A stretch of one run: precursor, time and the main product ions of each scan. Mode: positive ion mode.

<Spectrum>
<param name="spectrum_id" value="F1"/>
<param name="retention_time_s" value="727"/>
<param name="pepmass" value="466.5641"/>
<MZ>141.1266 141.1597 183.1019 216.0876 226.9516 227.9452 242.2474 243.9386 265.9659 273.2174 315.1696 355.1860 362.9390 385.1749 397.2402 397.2917 425.1442 427.2768 463.2681 463.7783 464.2668 464.3027 464.5051 464.7792</MZ>
<intensity>0.40 0.41 0.39 0.45 0.63 0.45 0.39 0.44 1.00 0.56 0.45 0.44 0.48 0.47 0.55 0.43 0.43 0.45 0.82 0.93 0.44 0.40 0.30 0.66</intensity>
</Spectrum>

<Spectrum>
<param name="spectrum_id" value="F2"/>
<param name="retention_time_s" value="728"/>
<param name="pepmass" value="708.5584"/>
<MZ>93.0689 132.9856 139.0717 158.9618 160.9652 162.1288 169.9737 226.9497 251.0449 301.1729 327.0787 335.3384 365.1484 381.2848 383.1356 402.7874 439.1980 440.2027 495.2631 496.2654 497.2692 503.0306 551.3235 552.3249 592.8478 607.3851 608.3903 609.3926 610.4071 663.4490 664.4518 665.4578 702.8493 705.5078 705.5587 705.8707</MZ>
<intensity>0.03 0.03 0.03 0.05 0.03 0.03 0.03 0.11 0.03 0.03 0.03 0.03 0.03 0.03 0.04 0.03 0.23 0.06 1.00 0.30 0.08 0.03 0.50 0.09 0.03 0.22 0.04 0.07 0.04 0.56 0.31 0.10 0.03 0.06 0.03 0.03</intensity>
</Spectrum>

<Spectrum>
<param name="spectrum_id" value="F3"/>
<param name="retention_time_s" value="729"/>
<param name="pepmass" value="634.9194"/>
<MZ>67.9757 158.0494 158.9611 159.9693 167.0645 214.1483 226.9488 227.9437 228.2364 263.1588 294.9337 301.2140 311.3076 362.9230 362.9686 363.9298 364.9410 401.9286 430.9092 431.9099 466.5037 495.3377 498.8997 510.5602 511.5747 567.3851 568.8748 568.9650 569.3132 606.6414 631.3242 631.4194 632.3676 632.5927 632.7053 633.3096</MZ>
<intensity>0.06 0.07 0.55 0.09 0.07 0.08 1.00 0.07 0.07 0.06 0.18 0.06 0.07 0.59 0.07 0.10 0.08 0.07 0.47 0.10 0.06 0.08 0.24 0.11 0.07 0.06 0.06 0.06 0.16 0.06 0.07 0.07 0.07 0.16 0.07 0.07</intensity>
</Spectrum>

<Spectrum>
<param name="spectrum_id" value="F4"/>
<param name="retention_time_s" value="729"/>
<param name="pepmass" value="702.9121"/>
<MZ>149.0971 158.9616 166.0833 226.2532 226.9487 227.9479 238.2207 255.9311 289.0941 294.9398 301.9675 326.7382 340.1739 343.1243 345.1517 362.9254 406.1216 430.9104 431.9137 439.1966 443.3068 494.5496 495.2602 498.8980 513.5303 551.3217 566.8920 607.3818 634.8655 663.4471 671.4592 699.4539 699.5237 700.6033 701.1144 701.4047</MZ>
<intensity>0.09 0.31 0.09 0.09 1.00 0.08 0.08 0.10 0.17 0.19 0.09 0.08 0.10 0.09 0.16 0.57 0.09 0.87 0.12 0.20 0.08 0.08 0.83 0.31 0.10 0.16 0.09 0.14 0.14 0.33 0.09 0.08 0.08 0.08 0.10 0.45</intensity>
</Spectrum>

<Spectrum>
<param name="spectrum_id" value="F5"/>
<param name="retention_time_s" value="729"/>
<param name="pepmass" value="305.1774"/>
<MZ>137.0582 261.0959 282.8801 293.8844 303.1017 303.1437 303.1749</MZ>
<intensity>0.34 0.42 0.34 0.32 0.42 1.00 0.42</intensity>
</Spectrum>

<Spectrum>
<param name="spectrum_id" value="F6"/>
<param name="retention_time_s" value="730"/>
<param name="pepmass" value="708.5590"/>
<MZ>227.0032 327.1591 363.2524 383.2303 384.2409 439.3084 440.3090 441.3093 495.3842 496.3872 497.3883 551.4613 552.4650 553.4667 607.5347 608.5421 663.6127 664.6163 665.6196 705.6440</MZ>
<intensity>0.02 0.03 0.03 0.04 0.03 0.23 0.08 0.05 1.00 0.43 0.09 0.61 0.19 0.06 0.19 0.05 0.82 0.49 0.10 0.02</intensity>
</Spectrum>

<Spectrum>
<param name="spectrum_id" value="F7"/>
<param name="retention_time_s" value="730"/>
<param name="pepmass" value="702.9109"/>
<MZ>158.8777 159.0020 185.1235 214.1370 227.0043 228.0070 229.0121 235.1801 251.1022 259.8046 289.1672 295.0047 319.2416 320.9510 363.0157 364.0309 365.0368 369.3967 383.2304 401.3300 431.0137 432.0187 439.3041 493.5433 495.3843 496.7057 499.0171 551.4572 567.0272 607.5373 607.5786 662.1409 663.6098 685.6252 699.1606 700.2387</MZ>
<intensity>0.07 0.69 0.08 0.08 0.74 0.07 0.10 0.07 0.07 0.09 0.07 0.09 0.07 0.09 0.33 0.08 0.07 0.08 0.10 0.07 1.00 0.23 0.31 0.11 0.88 0.08 0.14 0.37 0.20 0.11 0.10 0.08 0.65 0.08 0.14 0.08</intensity>
</Spectrum>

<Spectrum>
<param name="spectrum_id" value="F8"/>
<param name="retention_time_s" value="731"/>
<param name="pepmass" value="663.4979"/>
<MZ>145.1910 159.0390 227.0607 229.0723 327.2328 362.8606 363.1017 382.8869 383.3286 419.9511 431.1235 431.2078 439.4179 440.4163 457.0559 495.5106 496.5096 499.1506 525.0838 526.0845 531.0803 545.6440 551.6036 552.6009 553.5983 555.2374 594.1220 596.1520 607.6880 608.6925 609.6951 629.2166 635.1796 660.4223 661.7783 661.8177</MZ>
<intensity>0.10 0.18 0.80 0.09 0.18 0.10 0.59 0.10 0.18 0.09 0.41 0.11 0.66 0.27 0.11 0.90 0.66 0.22 0.10 0.18 0.16 0.10 0.42 0.13 0.12 0.09 0.12 0.09 1.00 0.35 0.16 0.10 0.09 0.10 0.39 0.13</intensity>
</Spectrum>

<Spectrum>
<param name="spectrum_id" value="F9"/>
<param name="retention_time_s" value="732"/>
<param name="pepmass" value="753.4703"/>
<MZ>94.1097 198.0705 215.2436 224.1575 227.0585 266.0840 270.2372 289.3451 363.1111 419.4372 419.9633 420.1551 447.0978 495.5077 531.1124 536.6137 584.5723 596.4486 607.2958 638.5914 643.8544 664.7781 683.7646 685.7710 686.4171 686.7745 687.7747 688.7870 693.6884 703.1931 709.7263 710.7299 711.7265 712.7344 713.7278 750.7872</MZ>
<intensity>0.04 0.03 0.04 0.03 0.16 0.03 0.04 0.04 0.04 0.03 0.04 0.04 0.03 0.03 0.03 0.03 0.03 0.04 0.04 0.03 0.04 0.04 0.05 1.00 0.04 0.42 0.10 0.04 0.03 0.04 0.23 0.16 0.33 0.22 0.05 0.03</intensity>
</Spectrum>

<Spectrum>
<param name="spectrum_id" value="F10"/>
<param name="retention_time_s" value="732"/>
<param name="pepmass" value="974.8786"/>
<MZ>159.0376 201.0487 201.0741 227.0635 295.0801 303.3298 309.2811 310.2835 311.1636 311.3054 311.3844 313.3114 313.3661 314.3635 315.2616 315.3798 317.2685 319.3818 347.3900 353.0603 363.1028 363.1982 431.1267 448.1255 499.1444 502.4456 567.1729 585.5209 635.1868 663.7724 703.2032 704.2145 771.2231 839.2595 840.2618 938.9615</MZ>
<intensity>0.15 0.10 0.09 1.00 0.09 0.10 0.27 0.12 0.07 0.07 0.08 0.09 0.07 0.07 0.36 0.14 0.10 0.08 0.08 0.08 0.41 0.08 0.31 0.11 0.10 0.09 0.10 0.08 0.13 0.07 0.10 0.09 0.08 0.31 0.11 0.08</intensity>
</Spectrum>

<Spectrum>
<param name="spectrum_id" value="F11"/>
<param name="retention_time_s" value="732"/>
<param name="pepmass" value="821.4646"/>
<MZ>114.1465 121.1178 122.1519 146.1569 147.1743 157.1555 158.1905 159.0407 159.1729 161.1860 162.2134 163.2023 227.0609 227.0964 228.0670 363.0968 431.1206 465.4502 486.0441 486.5006 488.5358 489.5572 500.9429 514.2411 555.1686 625.1404 685.7710 685.8356 686.7755 687.7906 688.7661 688.8027 701.3149 752.9872 818.9710 819.9456</MZ>
<intensity>0.06 0.06 0.05 0.06 0.07 0.06 0.08 0.07 0.07 0.12 0.09 0.09 0.46 0.08 0.06 0.10 0.06 0.05 0.06 0.07 0.06 0.07 0.07 0.06 0.06 0.07 1.00 0.11 0.32 0.17 0.06 0.06 0.06 0.06 0.08 0.06</intensity>
</Spectrum>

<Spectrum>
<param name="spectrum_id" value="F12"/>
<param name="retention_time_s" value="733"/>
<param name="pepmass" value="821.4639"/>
<MZ>135.1620 155.2008 160.2107 161.1866 161.2101 162.2054 163.1979 201.0524 217.0270 219.0318 227.0592 228.0679 243.0407 245.0622 266.1047 328.3613 337.0908 345.3723 382.1644 392.4486 403.4409 405.1061 417.1793 452.5338 480.1043 487.1485 505.5406 509.5052 526.5916 649.2635 685.7752 686.7768 687.7825 816.9130 817.9352 819.2532</MZ>
<intensity>0.08 0.08 0.08 0.17 0.09 0.08 0.07 0.07 0.07 0.07 0.20 0.07 0.08 0.08 0.08 0.08 0.06 0.07 0.11 0.08 0.08 0.06 0.09 0.07 0.07 0.07 0.06 0.08 0.07 0.07 1.00 0.53 0.10 0.07 0.08 0.07</intensity>
</Spectrum>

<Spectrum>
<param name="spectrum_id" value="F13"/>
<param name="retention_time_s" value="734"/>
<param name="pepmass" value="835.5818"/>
<MZ>96.9482 159.0390 171.1687 172.1944 173.1625 174.1697 175.2092 176.2168 198.0685 202.0585 217.0270 227.0609 228.0643 244.2962 295.0767 363.0329 363.1018 372.3432 431.1267 433.1300 496.0869 525.0851 563.2763 565.4234 567.1672 635.1876 636.2014 679.2827 685.7776 686.7748 703.2065 704.2365 766.8804 771.2285 771.8917 772.8708</MZ>
<intensity>0.12 0.20 0.10 0.09 0.68 0.10 0.08 0.08 0.08 0.10 0.10 1.00 0.10 0.09 0.08 0.08 0.31 0.08 0.36 0.08 0.10 0.12 0.08 0.08 0.55 0.12 0.08 0.09 0.17 0.11 0.30 0.12 0.09 0.15 0.11 0.10</intensity>
</Spectrum>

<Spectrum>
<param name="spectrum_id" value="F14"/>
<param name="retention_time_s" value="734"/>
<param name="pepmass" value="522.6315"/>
<MZ>115.1399 135.0847 164.0287 205.0163 227.0087 244.1399 293.0423 320.9659 324.6842 330.9168 357.2328 385.2797 388.9376 399.3584 441.3311 451.8557 455.3575 456.3945 456.9509 473.0172 479.4156 485.4096 486.4276 489.4527 499.9275 500.8937 519.4612 520.4389 520.6688 520.7085</MZ>
<intensity>0.17 0.18 0.18 0.24 0.42 0.18 0.19 0.20 0.18 0.28 0.17 0.18 0.24 0.21 0.21 0.17 0.19 0.23 0.17 0.17 0.17 0.29 0.21 0.20 0.20 0.18 0.26 0.37 0.40 1.00</intensity>
</Spectrum>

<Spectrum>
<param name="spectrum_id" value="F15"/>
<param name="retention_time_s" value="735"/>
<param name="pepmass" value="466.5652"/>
<MZ>90.9977 135.1425 142.9771 158.9972 188.1027 205.1331 227.0070 266.0261 284.8777 297.0152 331.2558 343.3375 351.0782 402.0240 463.4134 464.4037 464.9005</MZ>
<intensity>0.47 0.45 0.43 0.52 0.38 0.46 1.00 0.33 0.54 0.42 0.40 0.39 0.56 0.38 0.47 0.52 0.51</intensity>
</Spectrum>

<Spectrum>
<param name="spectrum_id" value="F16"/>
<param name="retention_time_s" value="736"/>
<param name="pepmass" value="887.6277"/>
<MZ>158.9639 218.1108 226.9507 227.0912 229.1399 362.9250 459.2156 460.2245 473.2299 474.2368 487.2487 488.2324 498.8979 499.2451 515.2440 516.2449 517.2527 519.2335 543.2183 547.2649 548.2634 549.2692 575.2617 576.2672 577.2706 583.8833 593.2731 634.8749 719.8557 767.2926 869.5558 870.5585 871.5573 884.6654 885.5466 885.6962</MZ>
<intensity>0.06 0.06 0.33 0.05 0.05 0.05 0.08 0.04 0.17 0.13 0.19 0.05 0.05 0.05 0.43 0.26 0.04 0.05 0.05 0.13 0.07 0.05 1.00 0.39 0.08 0.04 0.12 0.04 0.04 0.04 0.11 0.05 0.05 0.04 0.32 0.16</intensity>
</Spectrum>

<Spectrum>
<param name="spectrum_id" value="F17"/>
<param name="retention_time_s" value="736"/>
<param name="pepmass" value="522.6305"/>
<MZ>90.9747 107.0034 177.1097 183.0587 184.8844 206.1601 226.9520 252.8749 268.2989 270.3135 282.3101 309.1387 320.8618 371.1565 441.2982 455.2000 458.1390 463.3253 477.4009 485.7869 493.7814 502.4254 519.1887 519.3179 519.8975 520.3589 520.5787</MZ>
<intensity>0.23 0.24 0.28 0.20 0.50 0.23 0.21 0.33 0.40 0.68 0.25 0.22 0.22 0.24 0.25 0.27 0.25 0.27 0.21 0.22 0.36 0.25 0.17 0.26 0.27 0.18 1.00</intensity>
</Spectrum>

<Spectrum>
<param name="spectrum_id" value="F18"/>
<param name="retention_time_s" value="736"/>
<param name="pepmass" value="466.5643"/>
<MZ>153.1000 158.9616 214.2548 215.1142 229.1100 242.2778 250.1195 265.9579 284.2920 297.1974 301.9547 320.8123 347.0630 360.8646 362.9221 393.2079 448.1236 463.2729 463.3041 463.7762 464.2870 464.5084 464.7014 464.7873</MZ>
<intensity>0.38 0.51 0.41 0.43 0.34 0.66 0.37 0.54 0.44 0.33 0.32 0.33 0.34 0.33 0.74 0.41 0.31 0.73 0.36 1.00 0.62 0.68 0.33 0.34</intensity>
</Spectrum>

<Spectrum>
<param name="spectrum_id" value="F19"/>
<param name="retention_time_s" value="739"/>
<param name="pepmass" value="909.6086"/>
<MZ>158.9635 226.9484 246.1100 247.1258 285.2528 294.9378 301.2118 362.9235 387.0089 430.9031 494.5719 498.8927 515.2521 522.2648 537.6593 539.2449 548.2656 566.8904 575.2558 576.2795 578.2603 608.8788 611.0784 613.4078 634.8722 672.2459 702.8630 770.8438 771.8929 875.5170 904.5539 905.5703 906.5704 906.8439 907.5499 907.7553</MZ>
<intensity>0.15 1.00 0.09 0.08 0.08 0.16 0.09 0.49 0.09 0.23 0.08 0.13 0.08 0.09 0.08 0.12 0.13 0.16 0.11 0.34 0.09 0.11 0.09 0.09 0.28 0.08 0.24 0.17 0.10 0.08 0.09 0.09 0.14 0.10 0.11 0.12</intensity>
</Spectrum>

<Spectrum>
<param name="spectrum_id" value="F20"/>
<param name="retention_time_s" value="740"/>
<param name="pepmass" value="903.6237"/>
<MZ>158.9620 226.9497 227.9537 292.9577 294.9372 362.9260 430.9108 459.2141 460.2172 462.2326 473.2283 487.2470 492.2439 498.8977 515.2399 519.2477 520.2453 543.2414 547.2672 548.2721 566.8912 575.2620 576.2643 577.2687 593.2731 634.8707 635.8730 660.2876 661.2974 662.3007 663.3008 702.8583 770.8536 885.5599 901.5726 901.7317</MZ>
<intensity>0.06 0.72 0.07 0.09 0.14 0.14 0.11 0.08 0.07 0.10 0.08 0.14 0.07 0.13 0.12 0.07 0.10 0.07 0.31 0.13 0.11 1.00 0.55 0.17 0.09 0.30 0.09 0.07 0.57 0.20 0.16 0.14 0.30 0.07 0.09 0.10</intensity>
</Spectrum>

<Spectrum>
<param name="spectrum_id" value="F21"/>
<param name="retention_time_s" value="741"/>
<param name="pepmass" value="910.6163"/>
<MZ>165.0177 216.9188 223.2580 226.9494 227.9478 254.0693 272.9833 294.9326 298.0246 328.2481 339.9911 352.2207 362.9213 430.9105 434.9041 494.5632 539.2480 549.2811 566.8896 577.2567 593.2272 634.8767 635.8782 662.7987 664.3052 702.8608 703.9277 732.4352 770.7303 779.1407 813.5908 839.8621 845.5015 887.5468 907.5546 907.7433</MZ>
<intensity>0.11 0.09 0.12 1.00 0.15 0.09 0.20 0.12 0.09 0.12 0.11 0.10 0.22 0.21 0.09 0.14 0.10 0.10 0.16 0.19 0.09 0.26 0.09 0.09 0.09 0.28 0.11 0.09 0.10 0.10 0.09 0.10 0.10 0.11 0.09 0.09</intensity>
</Spectrum>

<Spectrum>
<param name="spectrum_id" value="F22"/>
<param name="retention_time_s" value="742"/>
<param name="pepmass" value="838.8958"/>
<MZ>141.1617 158.9613 173.0749 226.9484 243.9379 265.9686 294.2022 294.9399 304.9775 362.9234 363.9368 364.9236 365.0539 365.8186 376.1882 388.8544 430.9087 431.9108 479.1238 498.8931 511.3370 566.8795 567.8872 568.8567 568.8967 622.9669 634.8711 702.8616 703.8368 704.8754 740.6612 742.7426 770.8507 771.4779 818.1951 835.7546</MZ>
<intensity>0.05 0.19 0.07 1.00 0.06 0.06 0.05 0.08 0.08 0.21 0.05 0.05 0.05 0.04 0.04 0.04 0.34 0.05 0.05 0.08 0.05 0.26 0.07 0.06 0.05 0.05 0.12 0.31 0.07 0.05 0.05 0.04 0.14 0.05 0.05 0.07</intensity>
</Spectrum>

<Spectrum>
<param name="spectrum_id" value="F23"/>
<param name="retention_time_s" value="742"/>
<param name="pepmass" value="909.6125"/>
<MZ>158.9590 226.9492 228.9577 265.9635 268.9567 294.9366 359.1118 362.9231 430.9094 469.9101 480.5538 498.9050 499.8999 502.1569 517.2436 535.2886 547.2553 548.2804 575.2711 576.2701 577.2658 597.2474 608.8798 634.8788 663.3114 666.3899 699.5828 702.8719 736.3613 770.8472 781.5922 792.3232 821.7686 888.5367 905.5583 906.5687</MZ>
<intensity>0.10 1.00 0.05 0.08 0.06 0.10 0.05 0.25 0.17 0.06 0.07 0.06 0.06 0.06 0.07 0.05 0.15 0.09 0.14 0.08 0.09 0.06 0.06 0.14 0.05 0.06 0.05 0.08 0.06 0.16 0.06 0.06 0.06 0.07 0.25 0.11</intensity>
</Spectrum>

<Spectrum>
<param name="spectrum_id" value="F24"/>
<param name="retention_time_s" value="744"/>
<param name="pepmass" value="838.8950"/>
<MZ>153.9285 158.9627 174.0805 216.9249 226.9503 227.9498 228.9516 295.9395 323.0907 361.2428 362.9232 363.9279 379.9170 400.3518 430.9161 431.9098 482.8260 498.8925 531.4606 533.5181 561.8868 566.8878 568.8875 573.1427 633.4486 634.8736 635.5793 635.8816 693.3965 702.8572 703.9073 704.8845 756.5195 770.8389 771.4788 836.4492</MZ>
<intensity>0.06 0.22 0.06 0.06 1.00 0.09 0.12 0.06 0.06 0.06 0.11 0.06 0.05 0.05 0.16 0.06 0.06 0.17 0.05 0.07 0.07 0.31 0.12 0.07 0.06 0.15 0.05 0.07 0.07 0.29 0.06 0.05 0.06 0.16 0.06 0.06</intensity>
</Spectrum>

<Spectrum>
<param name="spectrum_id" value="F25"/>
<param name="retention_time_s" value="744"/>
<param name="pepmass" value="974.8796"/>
<MZ>158.9649 226.9500 228.9443 278.2139 294.9384 336.9231 362.9280 362.9666 403.2322 430.9124 445.3052 466.5286 467.5351 479.2596 493.8787 494.5588 495.5697 499.5209 507.1401 566.8838 634.8680 702.8597 703.8657 729.8259 770.8480 776.6769 814.7217 834.9622 838.8368 839.5232 841.9239 872.8390 903.5329 907.8166 909.5358 969.5484</MZ>
<intensity>0.17 1.00 0.07 0.08 0.06 0.07 0.29 0.09 0.08 0.24 0.08 0.20 0.20 0.07 0.06 0.19 0.09 0.06 0.06 0.07 0.06 0.18 0.09 0.06 0.08 0.06 0.06 0.07 0.21 0.06 0.08 0.07 0.11 0.09 0.09 0.07</intensity>
</Spectrum>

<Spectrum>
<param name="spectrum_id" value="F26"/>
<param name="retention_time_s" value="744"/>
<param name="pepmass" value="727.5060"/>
<MZ>158.9653 189.0883 199.0946 209.0737 216.9130 218.9110 226.9484 252.8734 270.9846 286.1879 294.9372 306.8892 349.1834 374.2766 386.9734 463.0597 485.8922 491.1358 514.9717 525.3894 560.0060 657.3759 667.7944 673.4453 685.4332 686.4359 686.5062 686.8921 687.4308 696.4185 706.9628 725.0054 725.0430 725.4149 725.5254 725.6594</MZ>
<intensity>0.10 0.07 0.08 0.08 0.07 0.08 0.14 0.06 0.07 0.07 0.07 0.07 0.07 0.08 0.08 0.07 0.06 0.06 0.08 0.09 0.06 0.11 0.06 0.07 1.00 0.35 0.07 0.07 0.16 0.10 0.07 0.07 0.07 0.10 0.06 0.07</intensity>
</Spectrum>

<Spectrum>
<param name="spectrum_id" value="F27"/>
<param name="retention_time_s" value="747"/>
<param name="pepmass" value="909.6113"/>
<MZ>90.9769 158.9612 194.8104 226.9490 227.9510 249.0699 266.9737 294.9348 330.2355 362.9271 363.9269 430.9125 489.2526 494.5608 498.8973 520.2529 548.2750 549.2634 566.8853 567.9083 575.2657 576.2739 577.2698 634.8741 635.8620 662.3098 663.3021 677.3243 702.8594 738.9050 770.8472 771.8402 838.8282 873.5455 905.5681 906.5698</MZ>
<intensity>0.11 0.18 0.12 1.00 0.12 0.10 0.12 0.21 0.11 0.23 0.14 0.21 0.14 0.18 0.15 0.10 0.13 0.13 0.19 0.16 0.13 0.31 0.20 0.26 0.13 0.16 0.17 0.10 0.12 0.11 0.24 0.13 0.11 0.12 0.39 0.27</intensity>
</Spectrum>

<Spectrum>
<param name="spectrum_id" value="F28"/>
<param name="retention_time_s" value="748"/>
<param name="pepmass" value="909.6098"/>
<MZ>158.9598 226.9500 282.9474 294.9404 339.1693 362.9286 378.8990 385.8811 430.9151 431.9122 494.5644 496.5840 498.9034 539.2416 547.2726 550.2851 566.8904 575.2623 575.3212 576.2635 576.5296 577.2719 578.2742 597.2490 634.8658 636.2858 663.3056 702.8548 703.8716 708.6929 770.8477 838.8339 872.5610 896.3671 905.5672 906.5765</MZ>
<intensity>0.11 1.00 0.08 0.15 0.08 0.17 0.08 0.08 0.25 0.09 0.14 0.09 0.14 0.10 0.10 0.08 0.08 0.12 0.09 0.17 0.09 0.19 0.08 0.12 0.20 0.08 0.12 0.30 0.08 0.08 0.11 0.16 0.08 0.09 0.37 0.13</intensity>
</Spectrum>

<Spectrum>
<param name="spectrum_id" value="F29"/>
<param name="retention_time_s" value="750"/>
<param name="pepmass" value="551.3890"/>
<MZ>114.1263 188.9021 213.0057 226.9474 235.1073 240.2746 259.1128 270.2379 270.2738 271.2432 282.1514 282.8405 284.2932 298.3476 308.3340 313.3272 326.2965 361.3899 372.1729 385.1858 401.9419 430.9136 441.2986 464.5379 465.5208 469.2039 481.2647 508.5418 508.6809 509.5410 510.5202 510.5530 548.3345 548.5815 548.8799 549.4814</MZ>
<intensity>0.09 0.08 0.08 0.21 0.07 0.09 0.06 0.06 0.06 0.09 0.08 0.07 0.07 0.06 0.07 0.07 0.07 0.09 0.10 0.07 0.06 0.10 0.07 0.08 0.07 0.12 0.09 1.00 0.07 0.39 0.07 0.08 0.07 0.08 0.09 0.10</intensity>
</Spectrum>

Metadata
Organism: Cyanobacteria
Instrument: maXis
Preparation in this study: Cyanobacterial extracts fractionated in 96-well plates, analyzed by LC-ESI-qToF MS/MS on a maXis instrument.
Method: LC-ESI-qToF MS/MS, maXis
Dataset: Cyanobacteria
Repository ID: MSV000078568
